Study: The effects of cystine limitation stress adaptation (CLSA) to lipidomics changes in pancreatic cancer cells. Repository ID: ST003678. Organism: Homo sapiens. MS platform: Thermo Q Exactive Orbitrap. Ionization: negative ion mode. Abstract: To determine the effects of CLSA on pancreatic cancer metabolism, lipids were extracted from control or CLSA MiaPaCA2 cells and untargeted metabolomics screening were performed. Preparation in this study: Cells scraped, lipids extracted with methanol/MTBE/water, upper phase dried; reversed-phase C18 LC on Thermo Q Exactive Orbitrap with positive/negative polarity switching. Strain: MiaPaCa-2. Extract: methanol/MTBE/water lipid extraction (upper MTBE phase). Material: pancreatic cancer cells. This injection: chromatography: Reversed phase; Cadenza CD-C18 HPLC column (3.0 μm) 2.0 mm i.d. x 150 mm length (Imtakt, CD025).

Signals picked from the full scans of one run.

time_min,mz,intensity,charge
6.29,189.9219,1.6e5,-
6.29,561.2566,4.8e4,-
6.32,344.2811,1.7e5,-
6.32,175.9603,5.4e4,-
6.32,468.1731,5.0e4,-
6.36,299.2232,1.1e5,-
6.36,343.2495,6.4e4,-
6.36,438.1987,5.4e4,-
6.36,361.2714,4.9e4,-
6.39,466.2946,8.6e4,-
6.39,352.1255,8.1e4,-
6.39,426.1623,6.4e4,-
6.39,538.3514,6.1e4,-
6.39,425.3754,5.6e4,-
6.39,297.9593,5.1e4,-
6.43,290.2491,1.7e5,-
6.43,257.1398,1.5e5,-
6.43,271.1553,8.4e4,-
6.43,245.1397,7.2e4,-
6.43,160.9364,6.9e4,-
6.43,165.0565,6.5e4,-
6.43,315.1817,5.8e4,-
6.43,298.2473,5.4e4,-
6.43,495.2451,4.8e4,-
6.48,223.0205,1.2e5,-
6.48,346.1255,1.2e5,-
6.48,375.1303,1.1e5,-
6.48,317.0881,7.5e4,-
6.48,424.1826,7.3e4,-
6.48,239.0602,7.2e4,-
6.48,162.0206,6.6e4,-
6.48,376.1705,6.3e4,-
6.48,341.1611,6.2e4,-
6.52,227.2022,4.8e5,1
6.52,159.9765,3.8e5,-
6.52,336.2550,2.7e5,-
6.52,273.2073,2.1e5,-
6.52,423.1882,1.3e5,-
6.52,554.3297,1.3e5,-
6.52,301.0931,1.2e5,-
6.52,305.1610,1.2e5,-
6.52,321.1561,1.1e5,-
6.52,505.1387,1.0e5,-
6.52,167.0722,9.3e4,-
6.52,581.1418,9.1e4,-
6.52,231.1242,8.6e4,-
6.52,150.0028,8.1e4,-
6.52,275.1502,8.0e4,-
6.52,939.1352,7.9e4,-
6.52,306.1280,7.5e4,-
6.52,549.1643,7.4e4,-
6.52,271.1917,7.1e4,-
6.52,275.0774,7.1e4,-
6.52,365.1461,6.6e4,-
6.52,535.2757,6.3e4,-
6.56,328.1359,1.3e5,-
6.56,205.0724,1.2e5,-
6.56,357.1561,1.2e5,-
6.56,393.1774,1.1e5,-
6.56,599.3218,1.1e5,-
6.56,477.1983,1.1e5,-
6.56,260.9163,9.4e4,-
6.56,255.1969,9.2e4,-
6.56,375.2031,8.2e4,-
6.56,311.1788,8.1e4,-
6.56,313.2389,7.9e4,-
6.56,556.3432,7.6e4,-
6.56,420.1973,7.1e4,-
6.56,297.1348,6.9e4,-
6.56,191.0144,6.8e4,-
6.56,333.0184,6.6e4,-
6.56,507.2085,6.3e4,-
6.59,370.2970,5.4e5,1
6.59,465.2346,1.1e5,-
6.59,459.2240,1.0e5,-
6.59,151.0410,1.0e5,-
6.59,445.2086,9.4e4,-
6.59,524.2995,8.9e4,-
6.59,385.1508,8.7e4,-
6.59,349.1874,8.6e4,-
6.59,517.2292,7.8e4,-
6.59,464.2231,7.5e4,-
6.59,166.0518,7.4e4,-
6.59,197.9639,7.4e4,-
6.59,371.1349,7.3e4,-
6.59,429.2138,6.9e4,-
6.59,199.1348,6.7e4,-
6.59,341.1247,6.6e4,-
6.59,357.1189,6.6e4,-
6.59,159.0308,6.3e4,-
6.59,519.2078,6.2e4,-
6.59,487.2189,6.1e4,-
6.59,241.0335,5.5e4,-
6.59,369.0361,5.4e4,-
6.62,392.1563,1.8e5,-
6.62,387.2872,1.6e5,-
6.62,377.1824,1.0e5,-
6.62,461.2399,1.0e5,-
6.62,231.0514,9.9e4,-
6.62,378.9189,9.8e4,-
6.62,429.1772,9.4e4,-
6.62,380.1568,9.3e4,-
6.62,469.0297,8.9e4,-
6.62,336.1303,8.1e4,-
6.62,216.0964,8.0e4,-
6.62,407.1567,7.5e4,-
6.62,313.2753,7.3e4,-
6.62,470.1886,6.8e4,-
6.62,332.9226,6.7e4,-
6.62,313.1662,6.6e4,-
6.62,480.2093,6.6e4,-
6.62,387.1295,6.5e4,-
6.62,498.2200,6.1e4,-
6.62,320.0991,6.0e4,-
6.62,509.2607,5.5e4,-
6.62,259.1552,5.4e4,-
6.62,511.2400,5.3e4,-
6.66,436.1817,1.5e5,-
6.66,334.1148,1.2e5,-
6.66,226.9667,9.9e4,-
6.66,454.1938,9.2e4,-
6.66,508.2042,8.6e4,-
6.66,459.1878,7.9e4,-
6.66,494.1887,6.6e4,-
6.66,257.1763,6.3e4,-
6.66,443.1931,6.2e4,-
6.66,319.0394,6.0e4,-
6.66,319.0029,5.7e4,-
6.66,566.2472,5.5e4,-
6.66,515.2133,5.0e4,-
6.66,491.2505,4.9e4,-
6.71,450.1987,7.9e4,-
6.71,507.2453,7.4e4,-
6.71,322.1149,6.0e4,-
6.71,183.1034,5.2e4,-
6.71,549.2188,4.8e4,-
6.76,144.0676,7.2e4,-
6.76,219.1032,6.7e4,-
6.76,373.1132,6.2e4,-
6.76,299.2231,4.7e4,-
6.79,327.1088,5.5e4,-
6.83,448.1571,1.7e5,-
6.83,398.1413,1.5e5,-
6.83,450.2997,6.0e4,-
6.83,489.1442,5.5e4,-
6.83,381.1772,5.2e4,-
6.87,349.2390,2.0e5,1
6.87,253.2176,6.4e4,-
6.87,434.1673,5.4e4,-
6.87,423.0081,5.4e4,-
6.87,365.1465,5.0e4,-
6.87,349.0133,4.7e4,-
6.90,406.1360,6.4e4,-
6.90,255.2333,6.0e4,-
6.90,371.0965,5.4e4,-
6.90,174.0861,4.9e4,-
6.90,158.0549,4.8e4,-
6.93,473.3070,8.0e4,-
6.93,168.9902,6.0e4,-
6.93,579.2673,5.8e4,-
6.93,212.9799,5.3e4,-
6.93,457.2082,5.0e4,-
6.93,607.2988,4.7e4,-
6.96,338.1098,6.9e4,-
6.96,241.1814,5.1e4,-
6.96,478.1933,4.7e4,-
6.96,445.1336,4.7e4,-
6.99,468.2973,9.2e4,-
6.99,311.2233,6.1e4,-
6.99,451.0392,5.1e4,-
7.02,451.3072,4.2e5,1
7.02,568.3640,7.9e4,-
7.02,147.0309,5.6e4,-
7.02,381.3380,5.1e4,-
7.02,172.0706,4.8e4,-
7.06,505.1387,7.4e4,-
7.06,551.2709,5.0e4,-
7.11,145.9246,9.8e4,-
7.11,191.9471,6.2e4,-
7.15,141.0568,7.5e4,-
7.18,402.0073,6.3e4,-
7.18,243.1968,5.6e4,-
7.18,523.2398,5.6e4,-
7.18,621.2789,5.3e4,-
7.18,285.2437,5.0e4,-
7.18,221.0673,4.9e4,-
7.22,390.2504,8.6e4,-
7.22,503.1757,6.8e4,-
7.22,274.9959,5.1e4,-
7.22,186.1143,5.1e4,-
7.22,494.1888,4.8e4,-
7.22,171.0309,4.7e4,-
7.25,344.2449,2.8e5,1
7.25,233.0671,7.2e4,-
7.25,461.1665,5.9e4,-
7.34,159.9765,2.7e5,-
7.34,595.2984,8.8e4,-
7.34,264.9345,7.5e4,-
7.34,497.2245,6.4e4,-
7.34,301.0122,5.4e4,-
7.38,375.2552,1.0e5,-
7.38,405.0177,9.2e4,-
7.38,547.2395,8.9e4,-
7.38,269.1760,7.0e4,-
7.38,437.0237,7.0e4,-
7.38,323.0908,6.0e4,-
7.38,419.0331,5.8e4,-
7.41,276.9919,9.4e4,-
7.41,213.0160,9.1e4,-
7.41,419.3020,8.8e4,-
7.41,260.1222,7.3e4,-
7.41,341.1243,7.1e4,-
7.41,589.2515,6.6e4,-
7.41,498.2200,6.1e4,-
7.44,392.2661,4.2e5,1
7.44,443.2634,2.1e5,-
7.44,419.1563,1.1e5,-
7.44,480.3102,1.1e5,-
7.44,277.0932,8.8e4,-
7.44,387.2030,7.9e4,-
7.44,293.1245,7.9e4,-
7.44,519.2082,7.0e4,-
7.44,459.1496,6.6e4,-
7.44,176.8442,6.2e4,-
7.44,561.2199,5.9e4,-
7.44,287.0326,5.6e4,-
7.48,403.2678,2.0e5,-
7.48,423.1880,9.3e4,-
7.48,301.1661,9.0e4,-
7.48,365.1822,8.5e4,-
7.48,415.1980,8.2e4,-
7.48,304.1124,7.0e4,-
7.48,517.2292,6.5e4,-
7.48,579.3038,6.4e4,-
7.48,491.2504,5.7e4,-
7.54,474.1930,2.8e5,-
7.54,311.9751,8.0e4,-
7.54,317.0237,7.0e4,-
7.54,444.9734,6.9e4,-
7.57,159.9765,3.8e5,-
7.57,297.2439,2.2e5,1
7.57,156.9819,1.7e5,-
7.57,450.2999,7.9e4,-
7.57,549.1646,7.7e4,-
7.57,306.2080,6.9e4,-
7.57,153.0931,6.7e4,-
7.57,591.2671,6.3e4,-
7.61,480.3465,4.0e5,1
7.61,345.1196,1.2e5,-
7.61,401.1454,1.1e5,-
7.61,337.0298,8.8e4,-
7.61,285.2073,8.5e4,-
7.61,373.1131,7.4e4,-
7.61,605.2830,7.0e4,-
7.61,487.0209,6.4e4,-
7.61,215.1657,6.4e4,-
7.65,279.2332,1.1e5,-
7.65,188.1018,9.6e4,-
7.65,297.1347,8.6e4,-
7.65,424.1574,7.4e4,-
7.70,500.2089,2.5e5,-
7.70,420.1971,9.0e4,-
7.70,351.0091,4.9e4,-
7.72,469.2791,3.9e5,1
7.72,393.2596,3.5e5,1
7.72,349.1144,8.7e4,-
7.72,165.0565,8.2e4,-
7.72,257.1762,5.4e4,-
7.72,523.2396,5.3e4,-
7.72,341.1246,5.0e4,-
7.72,451.2193,4.8e4,-
7.77,429.2840,2.4e5,-
7.77,594.3790,1.7e5,1
7.77,501.3438,1.3e5,-
7.77,187.1348,1.2e5,-
7.77,331.1037,1.2e5,-
7.77,341.0048,1.1e5,-
7.77,529.3386,1.1e5,-
7.77,515.3594,1.1e5,-
7.77,290.1331,9.9e4,-
7.77,289.1659,7.8e4,-
7.80,223.0206,1.3e5,-
7.80,465.1982,1.3e5,-
7.80,489.2345,1.2e5,-
7.80,159.0083,1.1e5,-
7.80,343.1768,1.1e5,-
7.80,482.1887,1.0e5,-
7.80,365.1462,1.0e5,-
7.80,505.1925,8.7e4,-
7.80,445.1719,8.7e4,-
7.80,269.1395,8.4e4,-
7.80,636.3529,8.2e4,-
7.80,287.0775,5.7e4,-
7.80,257.9394,4.9e4,-
7.80,425.1589,4.7e4,-
7.86,231.0514,8.6e4,-
7.86,327.1091,8.5e4,-
7.86,635.2943,8.1e4,-
7.86,221.0672,7.4e4,-
7.86,443.1930,5.3e4,-
7.88,510.2200,1.6e5,-
7.88,308.9984,1.4e5,-
7.88,419.1564,1.2e5,-
7.88,394.9767,1.1e5,-
7.88,385.1509,1.1e5,-
7.88,174.0496,1.1e5,-
7.88,421.2088,1.0e5,-
7.88,431.2295,1.0e5,-
7.88,274.1015,1.0e5,-
7.88,410.1673,8.7e4,-
7.88,194.0830,7.9e4,-
7.88,415.1980,7.7e4,-
7.88,487.2188,7.6e4,-
7.88,399.1668,7.4e4,-
7.92,551.2709,1.0e5,-
7.92,391.2893,8.5e4,-
7.92,275.1502,8.3e4,-
7.92,607.2987,7.8e4,-
7.92,438.1625,7.2e4,-
7.92,444.9733,7.2e4,-
7.92,554.2480,7.2e4,-
7.92,595.2986,6.8e4,-
7.95,473.2032,8.8e4,-
7.95,521.2243,7.3e4,-
7.95,415.0214,7.3e4,-
7.95,507.2454,7.2e4,-
7.95,503.1757,7.1e4,-
7.95,306.1280,6.6e4,-
7.95,385.1872,6.2e4,-
7.98,405.2655,1.4e5,-
7.98,396.1517,1.2e5,-
7.98,305.1610,1.0e5,-
7.98,451.1829,1.0e5,-
7.98,443.3020,9.9e4,-
7.98,371.1717,9.8e4,-
7.98,253.1449,9.4e4,-
7.98,611.2949,9.3e4,-
7.98,577.2879,9.1e4,-
7.98,505.2660,8.5e4,-
7.98,667.5355,8.4e4,-
7.98,172.0706,6.8e4,-
8.03,299.9195,5.4e5,-
8.03,365.2470,3.9e5,-
8.03,146.9396,3.3e5,-
8.03,232.9317,2.8e5,-
8.03,187.9426,2.6e5,-
8.03,258.9160,2.4e5,-
8.03,204.9737,2.2e5,-
8.03,189.9323,1.8e5,-
8.03,367.9070,1.8e5,-
8.03,220.9686,1.7e5,-
8.03,390.8712,1.7e5,-
8.03,403.2683,1.4e5,-
8.03,229.9376,1.4e5,-
8.03,387.1667,1.3e5,-
8.03,326.9042,1.2e5,-
8.03,233.9307,1.1e5,-
8.03,380.1567,1.1e5,-
8.03,405.2138,1.1e5,-
8.03,367.2440,1.0e5,-
8.03,450.1984,1.0e5,-
8.03,422.1673,9.7e4,-
8.03,452.3150,9.6e4,-
8.03,301.1661,8.7e4,-
8.03,508.2040,8.2e4,-
8.03,448.1827,8.1e4,-
8.03,202.0810,8.0e4,-
8.03,492.2090,7.7e4,-
8.03,455.0141,7.6e4,-
8.03,222.9656,7.3e4,-
8.03,406.1361,7.3e4,-
8.03,333.0183,6.9e4,-
8.03,260.9994,6.9e4,-
8.03,313.1661,6.8e4,-
8.03,434.1670,6.6e4,-
8.03,319.0392,6.6e4,-
8.03,334.1594,6.2e4,-
8.03,248.0860,6.0e4,-
8.08,194.9250,1.1e5,-
8.08,494.2254,9.1e4,-
8.08,159.0308,6.7e4,-
8.08,150.0570,6.3e4,-
8.08,314.2423,6.1e4,-
8.12,189.9220,1.5e5,-
8.12,260.9164,1.1e5,-
8.12,428.1880,1.0e5,-
8.12,299.1867,5.7e4,-
8.12,511.2398,5.0e4,-
8.17,549.1643,7.6e4,-
8.17,168.9902,5.7e4,-
8.20,305.0234,1.1e5,-
8.20,225.0775,9.0e4,-
8.20,241.9967,7.4e4,-
8.20,216.0138,6.3e4,-
8.24,313.2389,3.6e5,-
8.24,394.8919,5.9e4,-
8.24,311.1504,5.4e4,-
8.28,548.2970,1.3e5,-
8.28,429.2838,1.1e5,-
8.28,435.2243,9.4e4,-
